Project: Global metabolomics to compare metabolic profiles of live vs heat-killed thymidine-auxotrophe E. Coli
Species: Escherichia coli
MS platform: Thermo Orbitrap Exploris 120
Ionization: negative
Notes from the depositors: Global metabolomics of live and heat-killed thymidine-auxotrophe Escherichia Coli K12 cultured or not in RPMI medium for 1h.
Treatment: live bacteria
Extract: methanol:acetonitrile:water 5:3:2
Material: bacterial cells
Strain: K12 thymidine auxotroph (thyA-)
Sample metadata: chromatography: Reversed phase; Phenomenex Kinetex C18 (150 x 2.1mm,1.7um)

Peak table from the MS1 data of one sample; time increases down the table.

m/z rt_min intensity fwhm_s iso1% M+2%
121.016 4.48 1.4e5 7 - -
234.872 4.48 4.4e5 10 - -
136.892 4.49 5.4e5 9 - -
98.025 4.49 8.3e4 27 - -
83.025 4.49 3.3e5 3 - -
156.895 4.49 5.2e5 1 - -
135.895 4.49 1.9e5 2 - -
164.896 4.50 3.7e5 5 - -
155.002 4.52 1.5e5 3 - -
114.934 4.52 1.4e5 7 - -
80.002 4.52 1.1e5 4 - -
156.895 4.52 5.2e5 2 - -
195.906 4.52 3.0e5 5 - -
96.970 4.52 1.5e5 3 - -
121.030 4.52 9.2e4 2 - -
93.021 4.54 1.5e5 5 - -
120.032 4.55 3.7e5 3 - -
135.895 4.55 1.6e5 4 - -
121.016 4.56 1.2e5 1 - -
121.030 4.56 8.6e4 1 - -
87.009 4.57 9.1e4 3 - -
156.895 4.58 5.0e5 1 - -
164.896 4.58 3.7e5 7 - -
98.025 4.58 7.7e4 5 - -
121.030 4.59 8.4e4 2 - -
195.906 4.60 2.6e5 6 - -
96.970 4.61 1.4e5 5 - -
93.021 4.61 1.5e5 6 - -
121.030 4.62 9.6e4 3 - -
114.934 4.62 1.2e5 4 - -
68.014 4.63 1.5e5 4 - -
126.965 4.63 5.8e5 3 - -
121.016 4.64 1.3e5 4 - -
96.970 4.64 1.5e5 6 - -
83.025 4.66 3.2e5 4 - -
135.895 4.66 1.5e5 3 - -
109.041 4.66 6.9e4 16 - -
126.965 4.67 5.5e5 2 - -
94.981 4.67 1.6e5 7 - -
114.934 4.67 1.2e5 2 - -
156.895 4.68 4.7e5 1 - -
141.017 4.68 4.5e5 3 - -
164.896 4.68 3.5e5 3 - -
80.002 4.69 1.1e5 12 - -
234.872 4.69 3.7e5 3 - -
126.965 4.70 5.7e5 2 - -
93.021 4.70 1.5e5 3 - -
164.896 4.71 3.2e5 1 - -
83.025 4.71 2.5e5 1 - -
156.895 4.71 4.7e5 4 - -
141.017 4.71 4.7e5 4 - -
120.032 4.71 3.7e5 13 - -
135.895 4.73 1.4e5 3 - -
126.965 4.74 5.5e5 1 - -
164.896 4.74 3.1e5 3 - -
80.002 4.75 1.0e5 10 - -
93.021 4.76 1.4e5 2 - -
234.872 4.77 3.3e5 8 - -
66.010 4.77 1.6e5 16 - -
93.021 4.78 1.4e5 1 - -
187.010 4.78 1.0e5 12 - -
141.017 4.80 4.4e5 3 - -
126.965 4.81 5.8e5 4 - -
127.001 4.82 3.3e5 1 - -
141.017 4.83 4.1e5 2 - -
121.030 4.83 8.3e4 11 14 -
93.021 4.83 1.4e5 11 - -
159.894 4.84 4.4e5 1 - -
127.001 4.85 3.2e5 2 - -
126.965 4.86 5.3e5 1 - -
68.014 4.86 1.6e5 12 - -
159.894 4.86 4.5e5 3 - -
98.025 4.86 8.7e4 5 - -
162.893 4.86 7.0e5 2 - -
141.017 4.87 4.1e5 2 - -
201.026 4.88 1.0e5 16 - -
98.025 4.88 8.4e4 2 - -
234.872 4.89 2.8e5 7 - -
141.017 4.89 4.3e5 1 - -
187.010 4.89 1.2e5 4 - -
126.965 4.91 5.8e5 3 - -
120.032 4.91 3.5e5 1 - -
83.025 4.91 3.1e5 12 - -
201.026 4.91 1.2e5 2 - -
164.895 4.92 2.7e5 1 - -
141.017 4.93 4.4e5 4 - -
156.895 4.93 4.2e5 2 - -
187.010 4.93 1.2e5 4 - -
141.017 4.98 4.3e5 1 - -
126.965 4.99 5.7e5 1 - -
